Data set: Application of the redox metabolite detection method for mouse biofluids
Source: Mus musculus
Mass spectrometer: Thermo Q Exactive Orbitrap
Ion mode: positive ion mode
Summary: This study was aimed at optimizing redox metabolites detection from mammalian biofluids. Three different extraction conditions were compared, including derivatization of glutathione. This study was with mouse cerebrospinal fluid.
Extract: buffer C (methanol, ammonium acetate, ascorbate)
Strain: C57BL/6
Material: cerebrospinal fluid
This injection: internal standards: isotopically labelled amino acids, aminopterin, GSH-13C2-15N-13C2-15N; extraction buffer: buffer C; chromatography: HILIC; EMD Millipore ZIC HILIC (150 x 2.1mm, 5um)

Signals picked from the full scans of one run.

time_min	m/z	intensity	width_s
15.05	174.112	1.5e4	23
15.05	120.065	1.5e4	23
15.08	218.936	2.1e4	95
15.08	234.134	2.0e4	72
15.08	127.050	1.7e4	51
15.08	261.121	1.6e4	36
15.08	453.902	1.6e4	15
15.10	335.944	1.8e4	56
15.10	223.169	1.7e4	63
15.10	229.143	1.7e4	59
15.10	188.942	1.5e4	17
15.10	340.915	1.5e4	15
15.13	200.172	2.5e4	50
15.13	412.850	1.6e4	23
15.15	84.044	1.8e4	57
15.15	182.009	1.7e4	77
15.15	180.087	1.6e4	23
15.18	191.128	2.2e4	74
15.18	137.060	1.8e4	44
15.18	204.087	1.8e4	68
15.20	120.972	5.2e4	268
15.20	308.885	4.0e4	24
15.20	98.984	3.3e4	20
15.20	187.096	1.9e4	81
15.20	492.404	1.9e4	60
15.20	116.016	1.8e4	42
15.20	107.085	1.6e4	33
15.23	225.196	1.7e4	41
15.26	150.091	1.7e4	106
15.26	211.133	1.6e4	14
15.26	156.150	1.5e4	15
15.28	125.038	2.8e4	23
15.28	170.925	2.3e4	180
15.28	116.053	1.8e4	9
15.28	305.251	1.7e4	50
15.28	214.180	1.7e4	110
15.28	166.046	1.7e4	12
15.31	154.123	1.6e4	14
15.31	235.154	1.5e4	14
15.31	118.065	1.4e4	14
15.33	189.135	2.9e4	24
15.33	129.957	1.7e4	26
15.33	121.086	1.6e4	20
15.33	144.102	1.5e4	56
15.36	166.097	1.7e4	18
15.36	227.164	1.6e4	9
15.36	225.072	1.5e4	21
15.36	243.936	1.5e4	12
15.38	416.373	2.5e4	257
15.38	168.138	2.1e4	112
15.38	624.234	2.0e4	17
15.38	178.903	1.8e4	98
15.38	167.143	1.7e4	65
15.38	199.133	1.7e4	77
15.41	137.132	1.6e4	30
15.43	188.129	2.4e4	113
15.43	322.294	2.0e4	51
15.43	155.982	1.7e4	50
15.43	833.239	1.6e4	33
15.43	211.096	1.6e4	11
15.43	318.900	1.5e4	14
15.43	164.920	1.4e4	18
15.46	98.984	3.1e4	14
15.46	220.919	3.0e4	59
15.46	125.038	2.2e4	11
15.46	175.131	2.0e4	26
15.46	232.042	2.0e4	9
15.46	220.199	1.7e4	66
15.46	231.159	1.7e4	47
15.46	152.071	1.5e4	48
15.46	557.245	1.5e4	15
15.48	275.164	1.5e4	21
15.51	150.128	2.2e4	44
15.51	139.087	1.9e4	14
15.51	143.070	1.6e4	20
15.51	148.025	1.6e4	26
15.53	197.117	2.0e4	100
15.53	221.138	1.9e4	95
15.53	327.077	1.8e4	50
15.53	155.990	1.6e4	24
15.56	326.146	2.1e4	78
15.56	74.098	2.1e4	20
15.56	125.107	1.8e4	87
15.56	312.899	1.6e4	11
15.56	153.066	1.4e4	17
15.58	177.039	7.4e4	9
15.58	149.071	1.8e4	36
15.58	166.071	1.6e4	11
15.58	126.066	1.6e4	15
15.58	156.077	1.5e4	9
15.58	185.165	1.4e4	51
15.61	185.092	6.3e4	11
15.61	129.066	2.3e4	26
15.61	299.956	1.8e4	12
15.61	225.148	1.6e4	21
15.63	221.003	5.8e4	8
15.63	125.038	2.8e4	11
15.63	242.985	2.1e4	23
15.66	278.268	1.9e4	59
15.66	227.128	1.5e4	21
